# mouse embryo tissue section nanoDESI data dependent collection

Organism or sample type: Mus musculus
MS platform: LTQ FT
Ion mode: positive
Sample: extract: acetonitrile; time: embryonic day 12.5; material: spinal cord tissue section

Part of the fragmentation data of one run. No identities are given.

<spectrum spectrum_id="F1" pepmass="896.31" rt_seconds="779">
<mzs>756.38 782.46 783.50 784.46 828.42 835.26 836.48 837.42</mzs>
<intensities>3 100 78 51 11 7 4 8</intensities>
</spectrum>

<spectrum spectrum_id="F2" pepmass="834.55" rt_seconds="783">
<mzs>649.52 650.47 651.47 773.41 774.40 775.40</mzs>
<intensities>23 27 9 96 100 29</intensities>
</spectrum>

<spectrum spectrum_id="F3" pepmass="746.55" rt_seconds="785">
<mzs>621.38 622.41 685.45 686.28 687.38 703.36</mzs>
<intensities>70 22 14 100 23 10</intensities>
</spectrum>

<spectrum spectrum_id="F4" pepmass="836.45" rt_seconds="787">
<mzs>487.19 552.21 650.70 651.50 652.46 653.54 774.89 775.51 776.43 777.39 793.38</mzs>
<intensities>4 9 6 24 13 7 37 100 51 29 4</intensities>
</spectrum>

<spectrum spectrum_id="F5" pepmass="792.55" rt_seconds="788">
<mzs>373.30 435.23 437.32 464.31 507.44 508.35 509.34 534.36 535.32 647.62 667.40 720.52 731.81 732.44 733.38 748.61 749.47 750.48</mzs>
<intensities>25 8 8 9 17 9 21 17 26 14 27 19 12 63 39 45 100 29</intensities>
</spectrum>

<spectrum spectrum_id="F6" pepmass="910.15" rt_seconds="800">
<mzs>509.21 725.64 745.39 754.51 755.50 756.60 780.45 782.36 796.38 797.39 798.45 832.52 834.44 840.63 848.31 849.35 850.37 851.40</mzs>
<intensities>10 10 7 6 8 10 47 56 100 14 53 22 8 7 17 53 31 8</intensities>
</spectrum>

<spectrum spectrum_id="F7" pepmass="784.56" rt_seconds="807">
<mzs>599.66 600.47 601.44 724.29 725.38</mzs>
<intensities>6 21 5 100 23</intensities>
</spectrum>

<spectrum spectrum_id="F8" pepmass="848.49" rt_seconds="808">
<mzs>663.46 664.47 665.31 780.40 787.38 788.54 789.38 790.43</mzs>
<intensities>4 4 10 4 44 43 100 10</intensities>
</spectrum>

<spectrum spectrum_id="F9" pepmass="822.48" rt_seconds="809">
<mzs>637.25 638.29 639.29 754.48 761.35 762.34 763.35</mzs>
<intensities>7 8 5 13 93 100 52</intensities>
</spectrum>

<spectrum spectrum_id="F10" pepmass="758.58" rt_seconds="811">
<mzs>552.45 573.43 574.44 575.48 697.63 698.41 699.35</mzs>
<intensities>4 3 17 3 18 100 20</intensities>
</spectrum>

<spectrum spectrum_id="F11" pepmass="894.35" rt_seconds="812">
<mzs>709.19 728.35 729.44 745.50 755.55 779.81 780.44 781.60 782.46 783.44 808.49 824.41 825.45 832.43 833.40 834.42 835.39 836.43</mzs>
<intensities>5 4 6 11 5 5 100 44 92 4 6 23 7 19 50 43 12 5</intensities>
</spectrum>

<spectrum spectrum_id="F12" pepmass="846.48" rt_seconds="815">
<mzs>661.30 662.27 663.28 772.40 785.36 786.39 787.32 788.28</mzs>
<intensities>6 5 9 4 100 63 95 3</intensities>
</spectrum>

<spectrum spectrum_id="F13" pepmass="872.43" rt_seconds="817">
<mzs>687.24 688.29 689.30 758.47 797.46 798.46 810.75 811.39 812.37 813.35</mzs>
<intensities>9 5 6 6 4 5 18 100 56 70</intensities>
</spectrum>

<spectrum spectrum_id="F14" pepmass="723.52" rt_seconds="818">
<mzs>577.45 598.67 599.49 600.60</mzs>
<intensities>14 24 100 4</intensities>
</spectrum>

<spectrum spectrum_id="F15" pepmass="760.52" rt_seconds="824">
<mzs>574.48 575.50 576.46 635.34 637.25 699.56 700.38 701.34 717.45</mzs>
<intensities>3 3 7 7 7 32 100 15 3</intensities>
</spectrum>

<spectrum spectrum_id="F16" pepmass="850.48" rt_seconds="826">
<mzs>665.25 666.29 781.69 782.50 789.36 790.36 791.33</mzs>
<intensities>7 3 3 16 100 43 20</intensities>
</spectrum>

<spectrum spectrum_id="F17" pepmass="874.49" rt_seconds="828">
<mzs>689.29 690.35 691.28 798.36 799.42 804.50 805.51 806.47 813.36 814.37 815.35</mzs>
<intensities>8 4 5 12 11 10 8 4 100 47 46</intensities>
</spectrum>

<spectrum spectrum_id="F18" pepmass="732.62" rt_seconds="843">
<mzs>381.25 457.22 475.30 487.28 548.49 557.40 585.50 586.39 603.30 605.93 607.39 608.46 609.33 671.43 672.27 673.37 674.32 713.52</mzs>
<intensities>22 18 48 24 21 22 28 21 28 18 86 24 24 35 100 45 44 39</intensities>
</spectrum>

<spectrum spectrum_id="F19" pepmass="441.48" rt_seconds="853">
<mzs>147.02 149.18 177.00 226.42 266.94 309.34 315.26 329.00 367.46 381.23 383.30 394.27 405.40 408.23 409.40 422.40 423.22 424.20</mzs>
<intensities>6 37 75 21 5 27 48 75 8 19 100 5 21 24 57 15 24 85</intensities>
</spectrum>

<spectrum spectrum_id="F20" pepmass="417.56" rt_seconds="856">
<mzs>123.29 157.43 177.19 193.87 291.43 292.44 329.22 336.16 338.67 339.30 343.01 344.22 349.69 356.91 371.23 381.17 385.20 399.41</mzs>
<intensities>25 16 24 11 21 10 40 6 61 27 43 12 34 43 100 56 36 20</intensities>
</spectrum>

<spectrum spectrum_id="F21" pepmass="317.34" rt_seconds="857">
<mzs>123.18 164.36 167.21 172.98 177.25 204.97 214.84 218.36 235.19 240.08 256.20 257.39 266.98 274.11 281.13 287.99 298.33 299.26</mzs>
<intensities>30 22 7 8 11 20 12 6 9 7 43 93 5 62 24 5 10 100</intensities>
</spectrum>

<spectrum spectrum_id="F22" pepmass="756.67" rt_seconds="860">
<mzs>551.47 571.66 572.45 573.44 695.79 696.58 697.41 698.33</mzs>
<intensities>6 5 16 26 19 81 100 10</intensities>
</spectrum>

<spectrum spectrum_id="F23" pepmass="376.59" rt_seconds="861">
<mzs>218.35 235.16 248.30 277.31 289.05 294.80 303.25 315.14 316.36 317.28 332.42 333.33 343.32 345.21 357.05 358.11 359.24 376.31</mzs>
<intensities>33 37 21 19 32 26 28 26 60 52 22 29 24 43 73 43 100 43</intensities>
</spectrum>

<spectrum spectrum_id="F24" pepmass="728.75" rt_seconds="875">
<mzs>523.39 545.35 546.41 669.28 670.34</mzs>
<intensities>5 22 6 100 25</intensities>
</spectrum>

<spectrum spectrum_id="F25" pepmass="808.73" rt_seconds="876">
<mzs>624.65 625.48 626.44 747.64 748.59 749.43 750.43</mzs>
<intensities>9 35 10 4 29 100 27</intensities>
</spectrum>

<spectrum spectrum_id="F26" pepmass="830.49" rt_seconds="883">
<mzs>645.50 646.49 647.50 754.43 755.50 756.58 768.83 769.43 770.39 771.35 772.41</mzs>
<intensities>13 15 34 3 4 6 8 70 65 100 9</intensities>
</spectrum>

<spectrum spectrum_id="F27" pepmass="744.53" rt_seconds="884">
<mzs>619.41 683.77 684.62 685.34</mzs>
<intensities>5 12 51 100</intensities>
</spectrum>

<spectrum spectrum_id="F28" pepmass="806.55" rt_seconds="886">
<mzs>621.64 622.48 623.45 745.62 746.42 747.37 748.49</mzs>
<intensities>7 27 20 16 100 56 3</intensities>
</spectrum>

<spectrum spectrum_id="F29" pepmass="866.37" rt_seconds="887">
<mzs>584.26 752.34 753.68 754.43 780.59 782.45 783.44 796.43 797.42 798.41 804.54 805.48 806.46 807.43 808.42 821.35</mzs>
<intensities>6 8 11 100 3 11 4 5 6 16 14 23 25 10 30 3</intensities>
</spectrum>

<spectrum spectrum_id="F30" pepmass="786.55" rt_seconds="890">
<mzs>600.40 601.49 602.47 645.45 724.73 725.69 726.44 727.41 728.39 742.31 743.33</mzs>
<intensities>5 9 16 9 4 42 100 21 6 3 22</intensities>
</spectrum>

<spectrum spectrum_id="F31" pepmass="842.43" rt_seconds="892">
<mzs>724.44 728.41 729.40 781.45 782.47 783.46</mzs>
<intensities>3 4 8 25 69 100</intensities>
</spectrum>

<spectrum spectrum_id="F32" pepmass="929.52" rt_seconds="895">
<mzs>723.35 724.34 780.45 781.76 782.49 783.47 800.40</mzs>
<intensities>14 5 27 19 100 41 3</intensities>
</spectrum>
